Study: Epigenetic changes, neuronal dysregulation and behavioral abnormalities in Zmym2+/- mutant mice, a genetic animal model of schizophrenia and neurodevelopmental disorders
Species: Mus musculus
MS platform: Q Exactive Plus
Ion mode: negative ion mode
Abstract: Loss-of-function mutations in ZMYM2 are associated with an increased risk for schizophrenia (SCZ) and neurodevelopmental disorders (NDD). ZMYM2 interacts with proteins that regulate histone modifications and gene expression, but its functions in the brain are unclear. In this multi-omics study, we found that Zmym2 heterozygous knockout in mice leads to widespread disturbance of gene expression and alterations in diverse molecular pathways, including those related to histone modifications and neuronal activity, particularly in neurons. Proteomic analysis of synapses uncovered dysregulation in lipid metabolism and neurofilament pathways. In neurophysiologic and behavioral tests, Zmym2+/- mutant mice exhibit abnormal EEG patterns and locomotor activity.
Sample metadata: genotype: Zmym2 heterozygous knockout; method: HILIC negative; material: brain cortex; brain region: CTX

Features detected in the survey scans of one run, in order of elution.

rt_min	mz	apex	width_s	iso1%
10.99	154.942	1.4e5	2	-
10.99	122.976	4.1e5	1	-
10.99	172.950	1.8e5	6	-
11.01	122.976	5.3e5	3	5
11.01	136.937	2.5e5	4	-
11.01	172.964	1.9e5	5	-
11.01	535.085	1.7e5	7	-
11.01	276.932	1.1e5	121	-
11.01	121.030	1.3e5	67	-
11.02	94.981	1.4e6	2	-
11.03	78.959	1.9e5	7	-
11.05	76.970	1.4e6	2	-
11.06	73.030	2.4e5	5	-
11.06	122.976	4.3e5	2	-
11.08	136.937	2.4e5	3	-
11.08	172.950	1.8e5	5	-
11.09	89.024	1.2e6	59	-
11.09	130.087	1.6e5	10	10
11.10	76.970	1.3e6	3	-
11.10	96.977	1.5e5	1	-
11.12	122.976	4.8e5	4	-
11.12	172.991	3.8e5	14	-
11.13	96.960	3.7e5	9	-
11.13	96.970	1.8e5	3	-
11.13	96.977	1.3e5	1	-
11.13	120.022	1.2e5	4	-
11.13	198.955	1.7e5	148	-
11.16	172.950	1.9e5	15	-
11.16	76.970	1.4e6	4	-
11.17	96.960	3.1e5	3	-
11.18	122.976	4.3e5	3	-
11.20	122.976	4.2e5	1	-
11.20	96.970	1.8e5	11	-
11.20	88.988	3.9e5	28	-
11.20	78.959	2.2e5	12	-
11.21	338.896	1.7e5	157	-
11.21	76.970	1.3e6	2	-
11.22	94.981	1.3e6	3	-
11.22	73.030	2.3e5	9	-
11.23	136.937	2.9e5	12	-
11.24	505.989	2.1e5	7	16
11.25	73.030	2.2e5	1	-
11.25	76.970	1.2e6	2	-
11.26	122.976	4.1e5	1	-
11.27	258.921	4.0e5	182	-
11.27	140.986	2.7e5	31	-
11.27	73.030	2.2e5	1	-
11.27	172.966	2.1e5	84	-
11.27	78.959	1.9e5	4	-
11.28	337.899	2.6e5	158	-
11.28	130.087	1.5e5	9	-
11.28	76.970	1.3e6	2	-
11.30	76.970	1.3e6	1	-
11.31	172.951	2.0e5	5	-
11.32	122.976	4.0e5	2	-
11.32	172.991	3.2e5	6	-
11.32	73.030	2.2e5	3	-
11.32	172.950	2.0e5	3	-
11.32	154.941	1.5e5	5	-
11.33	89.024	9.7e5	3	-
11.33	96.960	3.6e5	9	-
11.34	136.937	2.3e5	4	-
11.35	76.970	1.3e6	3	-
11.37	122.976	3.9e5	3	-
11.37	136.937	2.4e5	1	-
11.37	96.970	1.4e5	4	-
11.37	96.960	2.9e5	3	-
11.39	78.959	1.7e5	1	-
11.39	257.925	1.1e5	107	-
11.39	172.965	1.7e5	5	-
11.40	136.937	3.2e5	2	-
11.40	94.981	1.4e6	2	-
11.41	73.030	2.0e5	3	-
11.41	96.960	3.4e5	4	-
11.41	88.988	3.3e5	4	-
11.42	89.024	1.2e6	4	-
11.42	130.087	1.5e5	12	-
11.44	78.959	1.8e5	6	-
11.44	76.970	1.3e6	4	-
11.45	73.029	2.4e5	2	-
11.46	136.937	2.6e5	6	-
11.46	116.035	1.1e5	28	-
11.48	122.976	4.1e5	7	-
11.48	96.960	3.9e5	3	-
11.48	73.030	2.2e5	3	-
11.48	89.024	1.2e6	10	-
11.48	96.970	1.6e5	14	-
11.49	94.981	1.3e6	2	-
11.51	76.970	1.3e6	3	-
11.53	94.981	1.4e6	3	-
11.53	73.030	2.1e5	2	-
11.54	140.986	2.6e5	16	-
11.55	76.970	1.3e6	2	-
11.55	136.937	2.5e5	7	-
11.56	116.035	1.1e5	5	-
11.58	122.976	4.2e5	7	-
11.58	73.030	2.1e5	3	-
11.61	96.960	3.9e5	12	-
11.61	88.988	3.7e5	13	-
11.61	172.952	1.5e5	5	-
